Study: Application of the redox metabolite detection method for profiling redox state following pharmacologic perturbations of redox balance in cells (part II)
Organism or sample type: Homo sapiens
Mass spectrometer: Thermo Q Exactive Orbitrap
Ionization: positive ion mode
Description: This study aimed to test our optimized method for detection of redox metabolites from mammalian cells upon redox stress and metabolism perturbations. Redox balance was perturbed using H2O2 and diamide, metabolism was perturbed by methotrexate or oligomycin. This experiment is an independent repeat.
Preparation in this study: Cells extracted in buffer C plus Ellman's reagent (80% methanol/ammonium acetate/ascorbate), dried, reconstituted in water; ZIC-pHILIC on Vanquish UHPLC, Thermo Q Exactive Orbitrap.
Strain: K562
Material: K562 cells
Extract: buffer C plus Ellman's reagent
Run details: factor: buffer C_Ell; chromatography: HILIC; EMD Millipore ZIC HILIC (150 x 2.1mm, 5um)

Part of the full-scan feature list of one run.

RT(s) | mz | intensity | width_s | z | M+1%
801 | 612.622 | 1.7e5 | 15 | - | -
801 | 139.075 | 9.6e4 | 39 | - | -
801 | 988.409 | 8.8e4 | 9 | - | -
801 | 428.275 | 7.5e4 | 46 | - | -
801 | 162.929 | 5.3e4 | 15 | - | -
803 | 714.642 | 9.5e5 | 37 | - | -
803 | 137.065 | 1.7e5 | 15 | - | -
803 | 933.719 | 9.9e4 | 15 | - | -
803 | 255.097 | 7.4e4 | 42 | - | -
803 | 217.950 | 6.6e4 | 18 | - | -
803 | 155.106 | 6.1e4 | 24 | - | -
803 | 174.128 | 5.8e4 | 46 | - | -
805 | 138.068 | 2.0e5 | 28 | - | -
805 | 177.958 | 7.5e4 | 26 | - | -
805 | 186.912 | 5.7e4 | 11 | - | -
808 | 147.162 | 7.8e4 | 17 | - | -
810 | 355.154 | 6.9e5 | 67 | - | -
810 | 659.748 | 5.9e5 | 11 | - | -
810 | 714.475 | 5.7e5 | 39 | 3 | 207
810 | 779.608 | 5.0e5 | 28 | - | -
810 | 714.975 | 4.9e5 | 35 | - | -
810 | 659.978 | 3.0e5 | 11 | - | -
810 | 714.391 | 2.8e5 | 35 | - | -
810 | 660.055 | 2.5e5 | 22 | - | -
810 | 289.053 | 2.4e5 | 26 | - | -
810 | 137.066 | 2.0e5 | 22 | - | -
810 | 189.134 | 1.8e5 | 20 | - | -
810 | 137.075 | 1.5e5 | 24 | - | -
810 | 670.103 | 1.4e5 | 17 | - | -
812 | 659.824 | 3.9e5 | 31 | - | -
812 | 857.469 | 1.9e5 | 37 | - | -
812 | 952.631 | 1.1e5 | 9 | - | -
812 | 225.052 | 1.1e5 | 26 | - | -
812 | 387.030 | 9.7e4 | 13 | - | -
812 | 509.091 | 8.3e4 | 22 | - | -
812 | 305.018 | 8.2e4 | 22 | - | -
812 | 137.078 | 7.6e4 | 24 | - | -
812 | 210.108 | 6.7e4 | 24 | - | -
812 | 487.108 | 6.6e4 | 15 | - | -
812 | 229.074 | 6.6e4 | 20 | - | -
814 | 714.725 | 1.1e6 | 39 | - | -
814 | 191.077 | 6.6e5 | 22 | 1 | 8
814 | 714.892 | 6.1e5 | 44 | - | -
814 | 779.517 | 5.4e5 | 28 | - | -
814 | 137.103 | 5.0e5 | 11 | - | -
814 | 779.427 | 3.9e5 | 20 | - | -
814 | 659.592 | 3.7e5 | 9 | - | -
814 | 715.059 | 3.6e5 | 20 | - | -
814 | 779.700 | 3.5e5 | 31 | - | -
814 | 612.765 | 2.7e5 | 15 | - | -
814 | 148.110 | 2.5e5 | 17 | - | -
814 | 857.368 | 1.9e5 | 22 | - | -
814 | 147.106 | 1.8e5 | 11 | - | -
814 | 147.119 | 1.8e5 | 17 | - | -
814 | 226.086 | 1.7e5 | 24 | - | -
814 | 612.694 | 1.4e5 | 11 | - | -
814 | 293.218 | 1.4e5 | 15 | - | -
814 | 857.166 | 1.4e5 | 11 | - | -
814 | 311.035 | 1.3e5 | 28 | - | -
814 | 359.164 | 1.0e5 | 15 | - | -
814 | 857.769 | 8.6e4 | 11 | - | -
814 | 283.036 | 8.6e4 | 26 | - | -
814 | 112.076 | 6.7e4 | 9 | - | -
814 | 189.081 | 6.2e4 | 17 | - | -
814 | 266.078 | 6.0e4 | 11 | - | -
814 | 216.631 | 5.9e4 | 13 | - | -
814 | 207.092 | 5.6e4 | 9 | - | -
814 | 172.133 | 5.5e4 | 9 | - | -
814 | 409.012 | 5.0e4 | 11 | - | -
816 | 129.102 | 7.1e5 | 17 | - | -
816 | 84.081 | 7.1e5 | 17 | - | -
816 | 218.186 | 5.9e5 | 57 | - | -
816 | 779.791 | 2.7e5 | 31 | - | -
816 | 779.882 | 2.2e5 | 26 | - | -
816 | 399.144 | 1.5e5 | 39 | - | -
816 | 857.568 | 1.3e5 | 35 | - | -
816 | 331.164 | 9.5e4 | 13 | - | -
816 | 212.084 | 9.4e4 | 22 | - | -
816 | 366.214 | 8.9e4 | 11 | - | -
816 | 139.123 | 7.4e4 | 28 | - | -
816 | 212.087 | 7.3e4 | 15 | - | -
816 | 432.256 | 5.8e4 | 13 | - | -
818 | 155.127 | 9.7e5 | 17 | - | -
818 | 304.066 | 7.5e5 | 11 | 1 | 10
818 | 468.182 | 5.6e5 | 9 | 1 | 17
818 | 779.336 | 2.1e5 | 33 | - | -
818 | 276.071 | 1.9e5 | 11 | - | -
818 | 687.109 | 1.1e5 | 9 | - | -
818 | 147.121 | 7.6e4 | 9 | - | -
818 | 194.045 | 7.2e4 | 11 | - | -
818 | 151.112 | 6.0e4 | 17 | - | -
821 | 714.559 | 6.5e5 | 37 | - | -
821 | 367.134 | 5.3e5 | 13 | 1 | 14
821 | 366.040 | 4.1e5 | 15 | - | -
821 | 665.128 | 2.4e5 | 11 | - | -
821 | 286.055 | 1.7e5 | 13 | - | -
821 | 464.018 | 1.4e5 | 13 | - | -
821 | 360.032 | 1.3e5 | 11 | - | -
821 | 952.519 | 1.2e5 | 26 | - | -
821 | 555.146 | 1.1e5 | 11 | - | -
821 | 857.266 | 1.1e5 | 13 | - | -
821 | 388.022 | 1.0e5 | 13 | - | -
821 | 128.071 | 9.8e4 | 42 | - | -
821 | 612.837 | 9.5e4 | 9 | - | -
821 | 828.588 | 9.5e4 | 13 | - | -
821 | 506.129 | 8.2e4 | 11 | - | -
821 | 258.060 | 8.0e4 | 11 | - | -
821 | 154.123 | 7.1e4 | 13 | - | -
821 | 485.999 | 7.1e4 | 13 | - | -
821 | 206.055 | 6.4e4 | 13 | - | -
821 | 401.050 | 6.0e4 | 9 | - | -
821 | 278.202 | 5.8e4 | 22 | - | -
821 | 209.075 | 5.3e4 | 11 | - | -
821 | 235.080 | 5.0e4 | 9 | - | -
823 | 233.124 | 8.5e4 | 13 | - | -
823 | 132.065 | 5.1e4 | 15 | - | -
823 | 154.086 | 4.9e4 | 13 | - | -
825 | 421.334 | 5.9e4 | 17 | - | -
825 | 174.124 | 5.2e4 | 9 | - | -
827 | 123.040 | 1.1e5 | 161 | - | -
827 | 231.069 | 9.9e4 | 26 | - | -
827 | 125.071 | 9.0e4 | 155 | - | -
827 | 659.591 | 7.5e4 | 13 | - | -
827 | 827.752 | 7.0e4 | 11 | - | -
827 | 285.199 | 5.5e4 | 11 | - | -
827 | 213.094 | 5.5e4 | 33 | - | -
827 | 448.362 | 5.4e4 | 17 | - | -
827 | 90.091 | 5.0e4 | 24 | - | -
829 | 128.953 | 2.1e5 | 15 | - | -
829 | 164.930 | 1.8e5 | 13 | - | -
829 | 143.039 | 1.0e5 | 76 | - | -
829 | 266.966 | 9.8e4 | 55 | - | -
829 | 217.950 | 8.4e4 | 11 | - | -
829 | 151.096 | 7.3e4 | 30 | - | -
829 | 186.912 | 7.1e4 | 9 | - | -
829 | 215.016 | 6.9e4 | 13 | - | -
829 | 215.223 | 5.8e4 | 17 | - | -
829 | 203.006 | 5.6e4 | 13 | - | -
829 | 202.921 | 5.6e4 | 9 | - | -
829 | 236.998 | 4.9e4 | 11 | - | -
832 | 218.984 | 8.6e4 | 15 | - | -
832 | 162.929 | 6.6e4 | 13 | - | -
832 | 290.268 | 5.1e4 | 9 | - | -
834 | 84.044 | 7.0e4 | 26 | - | -
834 | 150.027 | 4.9e4 | 24 | - | -
836 | 317.059 | 3.0e5 | 11 | - | -
836 | 333.024 | 7.6e4 | 9 | - | -
838 | 70.065 | 4.2e5 | 9 | - | -
838 | 715.143 | 1.7e5 | 15 | - | -
838 | 213.075 | 1.3e5 | 11 | - | -
838 | 195.102 | 1.1e5 | 228 | - | -
838 | 100.112 | 6.3e4 | 17 | - | -
840 | 175.129 | 7.8e5 | 13 | - | -
840 | 828.087 | 2.2e5 | 9 | - | -
840 | 279.158 | 1.8e5 | 534 | - | -
840 | 213.066 | 1.8e5 | 30 | - | -
840 | 415.175 | 1.6e5 | 9 | - | -
840 | 358.184 | 1.2e5 | 15 | - | -
840 | 136.021 | 1.1e5 | 233 | - | -
840 | 356.158 | 1.1e5 | 46 | - | -
840 | 553.206 | 1.0e5 | 13 | - | -
840 | 839.390 | 8.7e4 | 13 | - | -
842 | 621.442 | 3.6e5 | 11 | - | -
842 | 175.136 | 2.5e5 | 17 | - | -
842 | 643.299 | 2.5e5 | 24 | - | -
842 | 175.091 | 1.6e5 | 11 | - | -
842 | 234.185 | 1.4e5 | 228 | - | -
842 | 583.270 | 1.4e5 | 22 | - | -
842 | 175.154 | 8.2e4 | 9 | - | -
842 | 313.075 | 5.4e4 | 11 | - | -
845 | 719.435 | 6.9e5 | 19 | 1 | 33
845 | 157.108 | 6.2e5 | 22 | - | -
845 | 741.415 | 2.0e5 | 13 | - | -
845 | 871.562 | 2.0e5 | 11 | - | -
845 | 893.544 | 2.0e5 | 15 | - | -
845 | 359.238 | 1.5e5 | 24 | - | -
845 | 178.126 | 1.2e5 | 24 | - | -
845 | 610.182 | 1.1e5 | 9 | - | -
847 | 545.325 | 9.1e5 | 19 | 1 | 21
847 | 70.065 | 8.7e5 | 6 | - | -
847 | 697.452 | 7.9e5 | 15 | 1 | 28
847 | 175.056 | 5.9e5 | 17 | - | -
847 | 175.106 | 5.2e5 | 11 | - | -
847 | 710.220 | 3.3e5 | 20 | - | -
847 | 561.288 | 3.1e5 | 19 | - | -
847 | 469.189 | 2.4e5 | 26 | - | -
847 | 114.102 | 2.1e5 | 19 | - | -
847 | 203.223 | 2.1e5 | 107 | - | -
847 | 795.427 | 1.4e5 | 9 | - | -
847 | 537.165 | 1.3e5 | 33 | - | -
849 | 219.108 | 6.8e5 | 19 | - | -
849 | 175.180 | 6.6e5 | 15 | - | -
849 | 292.197 | 3.2e5 | 24 | - | -
849 | 828.254 | 2.8e5 | 11 | - | -
849 | 159.096 | 2.5e5 | 17 | - | -
849 | 175.143 | 2.4e5 | 22 | - | -
849 | 175.437 | 1.8e5 | 15 | - | -
849 | 174.804 | 1.8e5 | 22 | - | -
849 | 735.399 | 1.7e5 | 17 | - | -
849 | 373.188 | 1.5e5 | 22 | - | -
849 | 74.023 | 1.3e5 | 17 | - | -
849 | 252.997 | 1.2e5 | 179 | - | -
851 | 372.216 | 5.9e5 | 22 | - | -
851 | 779.515 | 3.1e5 | 9 | - | -
851 | 710.362 | 2.7e5 | 13 | - | -
851 | 73.063 | 1.6e5 | 19 | - | -
851 | 817.408 | 1.4e5 | 19 | - | -
851 | 112.087 | 1.3e5 | 28 | - | -
851 | 325.142 | 1.3e5 | 17 | - | -
851 | 231.076 | 1.3e5 | 30 | - | -
851 | 131.129 | 1.1e5 | 9 | - | -
853 | 621.317 | 5.1e5 | 26 | - | -
853 | 175.182 | 4.4e5 | 9 | - | -
853 | 567.306 | 4.4e5 | 22 | - | -
853 | 709.646 | 3.5e5 | 9 | - | -
853 | 179.090 | 3.2e5 | 33 | - | -
853 | 387.176 | 2.6e5 | 22 | - | -
853 | 491.172 | 2.3e5 | 33 | - | -
853 | 828.088 | 2.2e5 | 9 | - | -
853 | 235.098 | 2.1e5 | 35 | - | -
853 | 136.021 | 1.5e5 | 297 | - | -
853 | 371.200 | 1.5e5 | 19 | - | -
853 | 184.123 | 1.4e5 | 17 | - | -
853 | 428.036 | 8.4e4 | 13 | - | -
855 | 393.194 | 5.6e5 | 28 | - | -
855 | 238.114 | 2.0e5 | 33 | - | -
855 | 368.195 | 1.8e5 | 28 | - | -
855 | 665.281 | 1.5e5 | 24 | - | -
855 | 621.192 | 1.5e5 | 22 | - | -
855 | 175.101 | 1.4e5 | 11 | - | -
855 | 330.008 | 1.2e5 | 188 | - | -
855 | 175.144 | 1.2e5 | 13 | - | -
855 | 180.074 | 1.1e5 | 30 | - | -
855 | 128.070 | 7.3e4 | 24 | - | -
855 | 102.055 | 6.4e4 | 85 | - | -
855 | 90.091 | 5.6e4 | 50 | - | -
858 | 175.130 | 4.0e5 | 13 | - | -
858 | 254.092 | 2.7e5 | 39 | - | -
858 | 409.158 | 1.6e5 | 15 | - | -
858 | 172.116 | 1.4e5 | 274 | - | -
858 | 195.101 | 1.1e5 | 278 | - | -
858 | 393.181 | 8.6e4 | 13 | - | -
858 | 253.058 | 8.3e4 | 15 | - | -
858 | 158.096 | 8.0e4 | 274 | - | -
858 | 513.153 | 7.8e4 | 11 | - | -
858 | 485.154 | 7.4e4 | 11 | - | -
860 | 219.082 | 6.9e5 | 24 | - | -
860 | 415.175 | 1.2e5 | 13 | - | -
860 | 421.335 | 9.5e4 | 39 | - | -
860 | 313.175 | 8.8e4 | 265 | - | -
860 | 311.042 | 8.6e4 | 17 | - | -
860 | 220.133 | 7.4e4 | 269 | - | -
860 | 448.362 | 5.2e4 | 88 | - | -
862 | 317.059 | 2.5e5 | 24 | - | -
862 | 252.163 | 1.8e5 | 26 | - | -
862 | 175.179 | 1.8e5 | 9 | - | -
862 | 621.568 | 1.5e5 | 22 | - | -
862 | 828.088 | 1.3e5 | 20 | - | -
862 | 126.055 | 1.3e5 | 273 | - | -
862 | 175.133 | 1.1e5 | 24 | - | -
862 | 241.064 | 9.9e4 | 20 | - | -
862 | 328.011 | 9.2e4 | 280 | - | -
862 | 259.075 | 9.1e4 | 17 | - | -
862 | 235.047 | 8.2e4 | 17 | - | -
862 | 276.074 | 7.7e4 | 15 | - | -
862 | 610.183 | 7.1e4 | 269 | - | -
862 | 295.064 | 6.9e4 | 15 | - | -
862 | 151.112 | 6.2e4 | 13 | - | -
862 | 185.076 | 5.7e4 | 42 | - | -
864 | 295.077 | 2.1e5 | 26 | - | -
864 | 523.997 | 1.1e5 | 57 | - | -
864 | 710.505 | 1.1e5 | 13 | - | -
864 | 333.024 | 8.8e4 | 20 | - | -
864 | 428.275 | 7.6e4 | 118 | - | -
864 | 313.075 | 7.3e4 | 17 | - | -
864 | 355.006 | 5.5e4 | 15 | - | -
864 | 174.128 | 5.2e4 | 263 | - | -
866 | 339.041 | 1.1e5 | 17 | - | -
866 | 139.123 | 7.3e4 | 267 | - | -
866 | 317.047 | 7.1e4 | 17 | - | -
868 | 175.127 | 4.1e5 | 11 | - | -
868 | 241.154 | 1.0e5 | 278 | - | -
868 | 659.902 | 8.1e4 | 13 | - | -
868 | 779.518 | 7.3e4 | 9 | - | -
868 | 177.039 | 6.9e4 | 269 | - | -
868 | 341.002 | 6.5e4 | 94 | - | -
868 | 237.080 | 6.3e4 | 20 | - | -
868 | 74.060 | 5.5e4 | 31 | - | -
868 | 383.217 | 5.3e4 | 13 | - | -
871 | 714.473 | 1.4e5 | 9 | - | -
871 | 278.202 | 5.6e4 | 252 | - | -
873 | 710.363 | 1.2e5 | 20 | - | -
873 | 508.002 | 1.2e5 | 120 | - | -
873 | 828.254 | 6.7e4 | 13 | - | -
873 | 215.223 | 6.5e4 | 50 | - | -
873 | 98.984 | 4.9e4 | 258 | - | -
875 | 714.891 | 7.2e4 | 15 | - | -
875 | 177.957 | 7.0e4 | 177 | - | -
877 | 139.050 | 7.1e4 | 250 | - | -
879 | 226.180 | 1.3e5 | 269 | - | -
879 | 266.966 | 8.5e4 | 72 | - | -
879 | 827.920 | 6.7e4 | 11 | 2 | 95
879 | 372.065 | 5.2e4 | 107 | - | -
882 | 234.185 | 1.1e5 | 269 | - | -
882 | 414.005 | 7.2e4 | 269 | - | -
884 | 228.195 | 1.2e5 | 197 | - | -
884 | 100.112 | 8.4e4 | 48 | - | -
884 | 82.014 | 6.2e4 | 263 | - | -
884 | 172.133 | 6.2e4 | 261 | - | -
884 | 146.171 | 5.4e4 | 20 | - | -
884 | 431.383 | 5.0e4 | 68 | - | -
886 | 208.169 | 1.2e5 | 269 | - | -
886 | 136.931 | 4.8e4 | 147 | - | -
888 | 714.642 | 1.4e5 | 11 | - | -
888 | 714.558 | 1.2e5 | 15 | - | -
888 | 521.064 | 5.6e4 | 15 | - | -
888 | 464.373 | 5.4e4 | 31 | - | -
890 | 339.263 | 9.8e5 | 263 | - | -
890 | 284.196 | 3.1e5 | 263 | - | -
890 | 262.906 | 1.2e5 | 127 | - | -
890 | 183.078 | 8.7e4 | 273 | - | -
890 | 139.018 | 8.1e4 | 123 | - | -
890 | 169.133 | 6.7e4 | 256 | - | -
890 | 362.984 | 6.2e4 | 94 | - | -
890 | 374.062 | 5.2e4 | 24 | - | -
890 | 125.090 | 5.2e4 | 173 | - | -
892 | 383.399 | 1.3e5 | 114 | - | -
892 | 828.255 | 6.5e4 | 22 | - | -
892 | 220.925 | 5.4e4 | 204 | - | -
897 | 714.641 | 1.2e5 | 9 | - | -
897 | 237.196 | 9.5e4 | 276 | - | -
899 | 709.645 | 6.9e4 | 20 | - | -
901 | 132.065 | 5.8e4 | 256 | - | -
903 | 152.047 | 7.7e5 | 508 | - | -
903 | 142.948 | 4.0e5 | 250 | - | -
903 | 194.117 | 1.3e5 | 273 | - | -
903 | 171.138 | 1.2e5 | 276 | - | -
903 | 125.071 | 1.1e5 | 280 | - | -
903 | 146.980 | 1.0e5 | 210 | - | -
903 | 198.905 | 9.1e4 | 236 | - | -
903 | 244.190 | 8.5e4 | 263 | - | -
903 | 163.075 | 7.9e4 | 269 | - | -
903 | 203.006 | 7.8e4 | 180 | - | -
903 | 180.086 | 6.3e4 | 81 | - | -
903 | 212.084 | 6.3e4 | 145 | - | -
903 | 146.159 | 5.6e4 | 64 | - | -
903 | 123.117 | 5.4e4 | 254 | - | -
903 | 146.160 | 5.3e4 | 28 | - | -
903 | 212.087 | 5.2e4 | 20 | - | -
906 | 714.557 | 1.1e5 | 11 | - | -
906 | 710.363 | 1.1e5 | 24 | - | -
906 | 621.066 | 5.7e4 | 11 | - | -
906 | 145.049 | 4.9e4 | 96 | - | -
910 | 659.747 | 6.7e4 | 7 | - | -
912 | 147.076 | 5.2e4 | 105 | - | -
914 | 154.086 | 6.2e4 | 261 | - | -
914 | 212.105 | 5.6e4 | 26 | - | -
917 | 148.060 | 5.7e4 | 169 | - | -
921 | 138.102 | 6.4e4 | 164 | - | -
921 | 166.107 | 6.0e4 | 254 | - | -
923 | 709.646 | 5.5e4 | 13 | - | -
925 | 191.164 | 1.1e5 | 280 | - | -
925 | 282.221 | 5.4e4 | 241 | - | -
930 | 391.284 | 6.2e4 | 77 | - | -
936 | 430.000 | 1.2e5 | 24 | - | -
936 | 714.725 | 1.2e5 | 7 | - | -
936 | 284.888 | 5.2e4 | 127 | - | -
936 | 198.097 | 5.0e4 | 79 | - | -
938 | 714.809 | 5.0e4 | 11 | - | -
941 | 129.139 | 7.9e5 | 15 | - | -
941 | 383.217 | 5.2e4 | 232 | - | -
941 | 146.160 | 5.1e4 | 9 | - | -
941 | 285.200 | 4.9e4 | 153 | - | -
943 | 217.950 | 1.1e5 | 219 | - | -
943 | 367.004 | 6.3e4 | 26 | - | -
945 | 163.133 | 1.5e5 | 278 | - | -
949 | 714.642 | 8.9e4 | 9 | - | -
949 | 149.117 | 5.0e4 | 241 | - | -
954 | 621.318 | 1.2e5 | 26 | - | -
954 | 828.088 | 7.0e4 | 18 | - | -
956 | 119.085 | 1.2e5 | 33 | - | -
960 | 146.159 | 6.1e4 | 53 | - | -
963 | 367.182 | 7.8e4 | 68 | - | -
963 | 710.506 | 5.1e4 | 11 | - | -
965 | 621.693 | 6.1e4 | 15 | - | -
967 | 710.363 | 5.8e4 | 15 | - | -
967 | 172.097 | 5.0e4 | 245 | - | -
969 | 218.984 | 1.0e5 | 201 | - | -
969 | 168.147 | 5.1e4 | 158 | - | -
971 | 123.040 | 1.4e5 | 269 | - | -
971 | 150.027 | 5.2e4 | 188 | - | -
974 | 714.726 | 6.7e4 | 11 | - | -
974 | 145.049 | 5.2e4 | 142 | - | -
976 | 176.923 | 5.9e4 | 158 | - | -
976 | 828.087 | 5.4e4 | 20 | - | -
978 | 621.192 | 7.6e4 | 11 | - | -
978 | 96.957 | 5.7e4 | 239 | - | -
978 | 130.933 | 4.8e4 | 204 | - | -
984 | 239.932 | 6.4e4 | 149 | - | -
987 | 297.959 | 6.6e4 | 155 | - | -
